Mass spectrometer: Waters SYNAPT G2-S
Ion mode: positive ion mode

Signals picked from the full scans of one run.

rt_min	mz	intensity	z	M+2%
6.05	283.140	7.3e2	-	-
6.07	118.061	2.4e3	-	-
6.07	156.102	1.1e3	-	-
6.07	144.113	6.6e2	-	-
6.07	167.070	5.7e2	-	-
6.07	243.144	5.3e2	-	-
6.08	173.091	1.1e3	-	-
6.08	235.110	6.2e2	-	-
6.08	159.077	4.8e2	-	-
6.10	111.055	5.6e2	-	-
6.12	180.102	1.6e3	1	-
6.12	112.075	5.4e2	-	-
6.12	297.714	4.9e2	-	-
6.14	128.082	1.8e3	1	-
6.14	164.070	1.7e3	1	-
6.14	251.139	1.3e3	-	-
6.14	245.113	4.5e2	-	-
6.15	279.133	2.1e3	-	-
6.15	104.070	1.3e3	-	-
6.15	344.206	1.1e3	-	-
6.15	335.100	1.1e3	-	-
6.15	175.108	8.1e2	-	-
6.15	297.677	5.5e2	2	-
6.15	257.080	5.2e2	-	-
6.15	297.695	5.2e2	-	-
6.15	334.337	4.8e2	-	-
6.17	194.117	2.4e3	1	-
6.17	211.144	7.0e2	-	-
6.17	376.149	4.5e2	-	-
6.19	126.055	1.6e3	-	-
6.19	448.060	1.4e3	-	-
6.19	432.085	1.2e3	-	-
6.19	332.134	9.7e2	-	-
6.22	127.039	1.5e3	1	-
6.22	346.221	1.2e3	1	-
6.22	145.049	1.1e3	-	-
6.22	315.166	8.0e2	-	-
6.22	163.060	6.6e2	-	-
6.22	141.065	5.6e2	-	-
6.22	273.109	5.2e2	-	-
6.23	325.113	5.3e2	-	-
6.23	289.090	4.5e2	-	-
6.25	270.064	1.6e3	1	9
6.25	281.113	1.4e3	-	-
6.25	130.097	1.4e3	-	-
6.25	298.091	1.3e3	-	-
6.25	286.175	1.2e3	-	-
6.25	273.180	9.2e2	-	-
6.25	316.211	7.5e2	-	-
6.25	242.157	6.5e2	-	-
6.25	310.175	5.5e2	-	-
6.25	311.161	5.2e2	-	-
6.25	260.125	4.4e2	-	-
6.27	367.148	1.9e3	1	-
6.27	252.053	9.9e2	-	-
6.27	142.086	9.1e2	-	-
6.27	203.102	6.8e2	-	-
6.27	122.060	4.7e2	-	-
6.28	547.103	1.1e3	1	-
6.28	173.021	7.1e2	-	-
6.28	302.085	6.9e2	-	-
6.28	333.117	5.1e2	1	-
6.30	247.165	1.2e3	-	-
6.30	162.055	7.6e2	-	-
6.30	531.128	7.3e2	-	-
6.30	285.178	5.6e2	-	-
6.32	344.206	1.2e3	-	-
6.32	216.122	9.9e2	-	-
6.32	258.096	9.1e2	-	-
6.32	243.144	7.7e2	-	-
6.32	219.047	7.0e2	-	-
6.32	224.126	6.8e2	-	-
6.34	295.165	2.1e3	1	-
6.34	176.091	9.0e2	-	-
6.34	208.097	5.2e2	-	-
6.34	243.064	4.4e2	-	-
6.35	138.055	4.9e2	-	-
6.35	428.190	4.8e2	-	-
6.37	212.091	1.3e3	1	-
6.37	271.131	4.7e2	-	-
6.39	410.103	2.4e3	-	-
6.39	432.085	2.1e3	-	-
6.39	307.078	1.9e3	-	-
6.39	191.048	1.1e3	-	-
6.39	323.160	9.4e2	1	-
6.39	362.100	8.2e2	-	-
6.39	172.060	7.1e2	-	-
6.39	311.120	5.7e2	-	-
6.39	239.052	4.9e2	-	-
6.40	178.950	1.1e3	-	-
6.40	311.158	8.9e2	-	-
6.40	231.145	7.3e2	-	-
6.40	289.139	5.5e2	-	-
6.40	259.074	4.8e2	-	-
6.42	157.097	1.2e3	-	-
6.42	224.128	1.1e3	-	-
6.42	154.049	9.2e2	-	-
6.42	182.092	5.2e2	-	-
6.44	200.102	2.0e3	-	-
6.44	158.081	2.0e3	1	-
6.44	341.170	9.8e2	-	-
6.44	175.119	6.7e2	-	-
6.44	100.076	6.4e2	-	-
6.44	113.071	4.5e2	-	-
6.44	342.189	4.3e2	-	-
6.46	289.174	1.0e3	-	-
6.46	199.119	6.9e2	-	-
6.46	196.097	6.6e2	-	-
6.46	158.092	6.5e2	-	-
6.46	115.086	4.8e2	-	-
6.46	318.129	4.5e2	-	-
6.48	283.127	8.8e2	-	-
6.48	531.130	7.8e2	-	-
6.50	169.061	2.5e3	-	-
6.50	547.104	2.2e3	-	-
6.50	149.026	1.8e3	-	-
6.50	347.096	1.7e3	1	14
6.50	345.091	1.3e3	1	-
6.50	116.070	1.1e3	-	-
6.50	152.034	9.6e2	-	-
6.50	305.160	8.1e2	-	-
6.50	170.081	8.1e2	-	-
6.50	311.076	7.8e2	-	-
6.50	333.116	6.5e2	-	-
6.50	188.035	5.7e2	-	-
6.52	166.086	1.1e3	-	-
6.54	166.053	1.4e3	-	-
6.54	132.011	7.9e2	-	-
6.54	235.107	7.0e2	-	-
6.55	453.142	2.3e3	-	-
6.55	519.113	1.6e3	1	-
6.55	475.122	1.2e3	1	-
6.55	191.103	1.0e3	-	-
6.55	291.145	7.9e2	-	-
6.55	280.094	7.6e2	-	-
6.55	261.145	5.3e2	-	-
6.57	497.131	2.2e3	1	-
6.57	275.069	2.1e3	-	-
6.57	535.087	2.0e3	1	-
6.57	491.098	1.5e3	1	-
6.57	173.092	1.5e3	1	-
6.57	475.126	1.2e3	1	-
6.57	189.033	1.0e3	-	-
6.57	128.107	6.5e2	-	-
6.57	174.076	6.0e2	-	-
6.57	179.048	4.4e2	-	-
6.57	247.074	4.3e2	-	-
6.59	244.129	1.8e3	-	-
6.59	343.159	4.6e2	-	-
6.59	243.135	4.3e2	-	-
6.60	296.065	9.3e2	-	-
6.60	289.139	8.6e2	-	-
6.60	311.120	7.6e2	-	-
6.60	379.119	6.7e2	-	-
6.60	132.102	6.3e2	-	-
6.60	395.093	5.2e2	-	-
6.62	147.077	8.1e2	-	-
6.62	327.096	4.6e2	-	-
6.64	422.100	1.8e3	1	-
6.64	338.172	7.2e2	-	-
6.64	162.055	5.8e2	-	-
6.64	536.092	5.1e2	-	-
6.66	338.169	6.0e2	-	-
6.66	454.145	5.6e2	-	-
6.66	350.171	4.3e2	-	-
6.66	153.066	4.3e2	-	-
6.67	302.182	1.6e3	-	-
6.67	332.094	1.1e3	1	-
6.67	213.123	8.4e2	-	-
6.67	156.065	4.9e2	-	-
6.67	242.084	4.3e2	-	-
6.69	141.102	9.2e2	-	-
6.69	114.066	7.5e2	-	-
6.69	138.022	5.6e2	-	-
6.69	175.082	5.6e2	-	-
6.69	214.070	4.3e2	-	-
6.71	362.216	1.9e3	-	-
6.71	128.071	1.5e3	-	-
6.71	292.102	1.3e3	-	-
6.71	256.081	1.1e3	-	-
6.71	408.149	8.8e2	-	-
6.71	230.119	8.6e2	-	-
6.71	253.154	8.5e2	-	-
6.71	332.207	7.8e2	-	-
6.72	407.183	1.9e3	1	13
6.72	325.110	1.3e3	-	-
6.72	147.044	7.8e2	-	-
6.72	197.081	6.4e2	-	-
6.72	132.011	6.0e2	-	-
6.72	192.032	5.4e2	-	-
6.72	179.070	5.0e2	-	-
6.72	342.138	4.7e2	-	-
6.72	357.165	4.6e2	-	-
6.75	247.128	1.7e3	-	-
6.75	201.123	1.5e3	-	-
6.75	175.144	6.9e2	-	-
6.75	416.154	4.7e2	-	-
6.75	199.143	4.3e2	-	-
6.75	275.094	4.3e2	-	-
6.77	227.091	8.1e2	-	-
6.77	133.061	5.0e2	-	-
6.77	167.070	4.9e2	-	-
6.79	126.055	2.2e3	-	-
6.79	302.086	2.0e3	-	-
6.79	168.066	1.9e3	-	-
6.79	326.170	1.8e3	-	-
6.79	109.076	1.6e3	-	-
6.79	126.102	1.2e3	-	-
6.79	182.080	7.2e2	-	-
6.79	239.138	6.1e2	-	-
6.79	127.087	5.2e2	-	-
6.79	459.087	5.0e2	-	-
6.80	210.076	1.0e3	-	-
6.80	140.107	6.7e2	-	-
6.80	156.077	5.4e2	-	-
6.80	346.124	4.5e2	-	-
6.82	296.159	2.1e3	1	-
6.82	393.167	1.4e3	1	-
6.82	127.039	7.1e2	-	-
6.82	312.162	7.0e2	-	-
6.82	110.071	6.9e2	-	-
6.82	279.134	5.5e2	-	-
6.82	138.055	5.1e2	-	-
6.82	254.068	4.9e2	-	-
6.84	254.102	1.7e3	-	-
6.84	145.049	1.7e3	-	-
6.84	325.112	1.5e3	-	-
6.84	163.060	1.2e3	-	-
6.84	184.073	1.1e3	-	-
6.84	280.092	9.3e2	-	-
6.84	610.317	9.3e2	1	-
6.84	144.102	7.4e2	-	-
6.84	204.140	6.1e2	-	-
6.84	121.028	6.0e2	-	-
6.84	232.081	4.4e2	-	-
6.86	233.149	2.5e3	1	-
6.86	356.168	5.7e2	-	-
6.86	345.176	5.2e2	-	-
6.86	209.092	4.5e2	-	-
6.87	442.097	1.0e3	-	-
6.87	331.160	8.1e2	-	-
6.87	426.196	7.7e2	-	-
6.87	348.067	7.2e2	-	-
6.87	357.211	7.0e2	-	-
6.89	408.149	8.2e2	-	-
6.89	267.626	6.7e2	-	-
6.89	267.695	5.5e2	-	-
6.91	167.033	6.0e2	-	-
6.91	197.044	4.9e2	-	-
6.91	137.060	4.5e2	-	-
6.92	267.658	7.3e2	-	-
6.92	297.115	4.8e2	-	-
6.92	226.126	4.5e2	-	-
6.96	330.191	9.3e2	-	-
6.96	239.138	8.5e2	-	-
6.96	134.096	7.9e2	-	-
6.96	267.685	6.5e2	-	-
6.96	267.528	6.0e2	-	-
6.96	267.487	6.0e2	-	-
6.96	267.666	5.6e2	-	-
6.96	267.579	4.7e2	-	-
6.98	267.605	7.0e2	-	-
6.99	324.103	6.0e2	-	-
6.99	272.042	5.6e2	-	-
6.99	267.520	5.4e2	-	-
6.99	451.123	4.5e2	-	-
7.02	156.102	1.6e3	-	-
7.02	393.167	1.2e3	-	-
7.02	377.144	1.1e3	1	-
7.02	343.156	9.2e2	-	-
7.02	150.057	4.3e2	-	-
7.04	442.096	1.5e3	-	-
7.04	314.122	7.0e2	-	-
7.04	267.716	6.9e2	-	-
7.04	307.093	4.3e2	-	-
7.06	267.636	1.2e3	-	-
7.06	707.217	1.2e3	1	-
7.06	247.128	6.4e2	-	-
7.06	343.122	5.7e2	-	-
7.06	738.372	5.5e2	1	-
7.06	303.164	4.3e2	-	-
7.07	267.614	9.0e2	-	-
7.07	267.739	7.8e2	-	-
7.07	159.076	4.8e2	-	-
7.09	267.647	1.5e3	-	-
7.09	267.698	1.3e3	-	-
7.09	208.027	1.2e3	-	-
7.09	267.595	1.2e3	-	-
7.09	267.573	8.9e2	-	-
7.09	190.016	6.9e2	-	-
7.09	267.542	6.8e2	-	-
7.11	249.123	2.6e3	1	-
7.11	533.258	2.5e3	1	-
7.11	353.133	2.4e3	1	-
7.11	154.086	1.6e3	-	-
7.11	179.117	1.1e3	1	-
7.11	267.725	1.0e3	-	-
7.11	812.439	1.0e3	1	-
7.11	267.674	9.6e2	-	-
7.11	180.102	9.2e2	-	-
7.11	267.708	8.1e2	1	-
7.11	128.107	8.0e2	-	-
7.11	336.106	7.8e2	1	-
7.11	110.096	6.8e2	-	-
7.11	289.115	6.2e2	-	-
7.11	267.555	5.6e2	-	-
7.11	267.429	5.5e2	-	-
7.11	267.767	4.4e2	-	-
7.11	267.564	4.3e2	-	-
7.12	626.312	1.8e3	1	-
7.12	267.719	9.8e2	1	-
7.12	305.088	9.5e2	-	-
7.12	160.075	7.3e2	-	-
7.12	164.106	5.3e2	-	-
7.12	267.461	5.2e2	-	-
7.14	305.175	1.2e3	-	-
7.14	644.180	6.6e2	-	-
7.14	177.102	6.2e2	-	-
7.14	383.074	5.0e2	-	-
7.16	304.150	1.0e3	1	-
7.16	485.230	6.5e2	1	-
7.16	251.102	5.8e2	-	-
7.18	596.301	9.3e2	1	-
7.18	327.154	7.7e2	1	-
7.18	265.084	6.0e2	-	-
7.18	317.175	5.9e2	-	-
7.18	326.129	5.8e2	-	-
7.18	362.213	5.1e2	-	-
7.18	234.096	4.7e2	-	-
7.18	240.133	4.5e2	-	-
7.18	485.235	4.3e2	1	-
7.19	276.118	1.4e3	-	-
7.19	256.117	1.3e3	-	-
7.21	357.164	1.4e3	-	-
7.21	275.159	1.1e3	-	-
7.21	340.186	5.6e2	-	-
7.21	383.200	5.3e2	-	-
7.21	298.099	5.0e2	-	-
7.21	224.092	4.6e2	-	-
7.23	296.160	2.6e3	1	-
7.23	340.062	2.2e3	-	-
7.23	260.124	9.5e2	-	-
7.23	268.117	7.4e2	-	-
7.23	166.097	6.8e2	-	-
7.23	212.102	6.5e2	-	-
7.23	174.040	5.6e2	-	-
7.23	118.086	5.5e2	-	-
7.23	203.101	5.3e2	-	-
7.24	313.051	2.1e3	1	-
7.24	247.128	1.1e3	-	-
7.24	295.129	9.6e2	-	-
7.24	585.284	9.3e2	-	-
7.24	283.128	8.1e2	-	-
7.24	192.031	7.2e2	-	-
7.24	370.072	6.7e2	-	-
7.24	383.203	5.7e2	-	-
7.26	360.199	1.2e3	-	-
7.26	241.030	5.1e2	-	-
7.26	276.106	5.0e2	-	-
7.26	153.999	4.7e2	-	-
7.29	262.103	1.3e3	-	-
7.29	317.170	7.0e2	-	-
7.29	329.141	5.2e2	-	-
7.29	370.148	5.1e2	-	-
7.29	187.107	4.6e2	-	-
7.31	218.113	2.2e3	-	-
7.31	290.151	6.7e2	-	-
7.31	501.118	4.8e2	-	-
7.31	217.045	4.7e2	-	-
7.32	168.065	1.2e3	-	-
7.32	301.139	9.1e2	-	-
7.32	317.088	5.1e2	-	-
7.32	517.091	4.7e2	1	-
7.32	313.136	4.7e2	-	-
7.32	257.114	4.4e2	-	-
7.34	101.059	1.6e3	-	-
7.34	362.216	1.2e3	-	-
7.34	384.186	6.5e2	-	-
7.34	322.149	5.3e2	-	-
7.36	211.058	7.3e2	-	-
7.36	227.090	6.7e2	-	-
7.36	269.148	6.3e2	-	-
7.36	379.148	6.1e2	-	-
7.36	244.128	5.4e2	-	-
7.38	360.202	9.2e2	-	-
7.38	261.107	7.9e2	-	-
7.38	222.097	6.2e2	-	-
7.38	224.102	5.8e2	-	-
7.39	190.106	1.3e3	-	-
7.39	335.188	6.6e2	-	-
7.39	334.336	6.1e2	-	-
7.39	259.139	6.1e2	-	-
7.39	216.100	5.8e2	-	-
7.39	255.104	5.7e2	-	-
7.39	486.195	4.9e2	-	-
7.39	242.065	4.5e2	-	-
7.41	261.144	2.1e3	1	-
7.41	291.154	1.6e3	1	-
7.41	420.031	1.1e3	-	-
7.41	215.138	6.4e2	-	-
